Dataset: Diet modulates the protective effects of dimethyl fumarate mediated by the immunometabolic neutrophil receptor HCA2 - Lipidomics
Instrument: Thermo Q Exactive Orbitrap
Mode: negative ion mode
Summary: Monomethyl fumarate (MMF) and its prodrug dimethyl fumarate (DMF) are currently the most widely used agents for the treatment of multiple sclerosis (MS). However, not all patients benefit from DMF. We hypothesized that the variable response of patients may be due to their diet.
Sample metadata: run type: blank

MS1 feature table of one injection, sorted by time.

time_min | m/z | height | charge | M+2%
14.44 | 679.852 | 2.2e4 | - | -
14.44 | 674.889 | 2.2e4 | - | -
14.44 | 1020.799 | 2.2e4 | - | -
14.44 | 687.895 | 2.2e4 | - | -
14.44 | 682.859 | 1.9e4 | - | -
14.44 | 494.912 | 1.8e4 | - | -
14.46 | 716.844 | 7.6e4 | - | -
14.46 | 657.891 | 7.2e4 | 1 | -
14.46 | 514.895 | 6.9e4 | - | -
14.46 | 664.886 | 6.6e4 | - | -
14.46 | 1064.813 | 6.3e4 | - | -
14.46 | 582.883 | 6.3e4 | - | -
14.46 | 725.879 | 6.1e4 | 1 | -
14.46 | 616.931 | 6.1e4 | - | -
14.46 | 596.898 | 5.9e4 | - | -
14.46 | 932.827 | 5.8e4 | - | -
14.46 | 718.859 | 5.8e4 | 1 | -
14.46 | 394.891 | 5.6e4 | - | -
14.46 | 650.871 | 5.5e4 | - | -
14.46 | 679.381 | 5.5e4 | 1 | -
14.46 | 809.853 | 5.4e4 | 1 | -
14.46 | 1010.843 | 5.3e4 | - | -
14.46 | 378.154 | 5.2e4 | - | -
14.46 | 732.874 | 5.0e4 | 1 | -
14.46 | 592.460 | 4.7e4 | 1 | -
14.46 | 1132.801 | 4.6e4 | - | -
14.46 | 604.872 | 4.5e4 | - | -
14.46 | 692.857 | 4.5e4 | - | -
14.46 | 528.910 | 4.5e4 | - | -
14.46 | 752.906 | 4.4e4 | - | -
14.46 | 1000.815 | 4.2e4 | - | -
14.46 | 760.845 | 4.2e4 | 1 | -
14.46 | 1078.829 | 4.0e4 | - | -
14.46 | 888.882 | 4.0e4 | - | -
14.46 | 830.842 | 4.0e4 | - | -
14.46 | 624.870 | 4.0e4 | - | -
14.46 | 632.926 | 3.9e4 | - | -
14.46 | 671.906 | 3.8e4 | - | -
14.46 | 1054.785 | 3.7e4 | - | -
14.46 | 620.859 | 3.7e4 | - | -
